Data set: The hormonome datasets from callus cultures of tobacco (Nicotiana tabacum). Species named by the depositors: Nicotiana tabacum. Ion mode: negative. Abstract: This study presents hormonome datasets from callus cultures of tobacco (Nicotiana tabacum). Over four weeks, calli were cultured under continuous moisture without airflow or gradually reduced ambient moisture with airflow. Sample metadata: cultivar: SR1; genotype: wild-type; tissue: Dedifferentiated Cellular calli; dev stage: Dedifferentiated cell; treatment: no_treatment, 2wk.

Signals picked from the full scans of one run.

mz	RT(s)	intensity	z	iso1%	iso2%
291.088	364	1.9e5	-	-	-
289.051	368	7.7e3	-	-	-
291.182	369	1.9e5	-	-	-
289.072	369	6.1e3	-	-	-
289.024	369	1.6e3	-	-	-
289.103	371	8.7e3	-	-	-
291.173	373	1.3e3	-	-	-
289.112	374	2.8e3	-	-	-
289.075	377	2.7e4	-	-	-
289.156	378	9.1e3	-	-	-
289.120	378	6.8e3	-	-	-
289.051	378	5.4e3	-	-	-
289.038	381	9.8e2	-	-	-
291.145	382	4.7e4	-	-	-
291.055	382	1.3e4	-	-	-
289.112	383	3.1e3	-	-	-
289.036	383	2.1e3	-	-	-
291.181	384	8.1e3	-	-	-
289.157	385	9.7e3	-	-	-
289.061	386	1.8e4	-	-	-
289.073	388	3.8e3	-	-	-
291.091	388	1.2e5	-	-	-
291.099	391	1.7e4	-	-	-
289.166	392	7.7e5	-	-	-
289.130	392	2.3e5	-	-	-
291.135	395	1.1e7	-	-	-
289.051	395	2.3e5	-	-	-
289.120	395	6.2e4	-	-	-
289.153	398	2.7e3	-	-	-
291.047	398	1.0e4	-	-	-
289.075	400	1.1e4	-	-	-
291.072	401	3.1e3	-	-	-
288.965	404	3.8e3	-	-	-
289.104	404	1.9e3	-	-	-
291.099	404	4.1e4	-	-	-
291.181	406	2.1e4	-	-	-
289.130	406	4.3e5	-	-	-
289.153	408	1.3e3	-	-	-
291.125	409	1.5e3	-	-	-
291.161	410	2.4e3	-	-	-
289.154	411	1.3e3	-	-	-
289.112	413	2.0e3	-	-	-
291.096	413	8.0e5	-	-	-
291.068	414	1.1e5	-	-	-
289.002	414	9.9e3	-	-	-
289.075	414	1.7e4	-	-	-
289.157	414	3.4e3	-	-	-
291.108	416	3.5e4	-	-	-
289.104	418	4.8e3	-	-	-
291.182	421	7.2e4	-	-	-
291.072	423	3.3e3	-	-	-
291.123	423	1.4e3	-	-	-
289.075	424	2.5e4	-	-	-
291.135	426	1.5e5	-	-	-
291.145	428	8.9e4	-	-	-
289.092	428	4.2e4	-	-	-
289.083	429	1.9e4	-	-	-
291.099	429	5.2e4	-	-	-
291.091	430	1.5e5	-	-	-
289.166	431	2.7e5	-	-	-
291.171	432	5.2e3	-	-	-
291.160	432	1.7e3	-	-	-
291.067	434	4.9e3	-	-	-
290.988	434	1.5e3	-	-	-
291.009	435	1.4e3	-	-	-
289.012	435	8.5e3	-	-	-
291.160	435	2.3e3	-	-	-
291.099	439	3.9e4	-	-	-
289.103	440	5.0e3	-	-	-
289.062	440	1.9e4	-	-	-
291.159	441	1.6e3	-	-	-
289.072	442	3.1e4	-	-	-
289.083	442	1.6e4	-	-	-
289.120	443	1.1e5	-	-	-
291.008	443	1.2e3	-	-	-
289.093	443	8.9e4	-	-	-
291.126	443	2.8e3	-	-	-
291.197	443	1.1e3	-	-	-
291.051	446	6.6e3	-	-	-
291.160	447	2.0e3	-	-	-
290.988	448	1.4e3	-	-	-
289.166	448	4.0e5	-	-	-
289.130	449	3.0e5	-	-	-
291.091	449	2.2e5	-	-	-
137.024	453	1.5e5	-	-	-
141.056	453	2.4e4	-	-	-
141.092	453	1.2e4	-	-	-
141.017	454	4.2e4	-	-	-
140.986	454	3.7e4	-	-	-
140.986	458	3.4e4	-	-	-
137.020	460	1.8e4	-	-	-
140.986	460	3.3e4	-	-	-
136.999	463	1.4e3	-	-	-
137.020	467	2.9e3	-	-	-
137.029	470	1.2e3	-	-	-
137.030	471	1.6e3	-	-	-
137.017	471	6.7e2	-	-	-
137.044	472	9.7e2	-	-	-
140.986	473	3.7e4	-	-	-
137.036	473	2.9e3	-	-	-
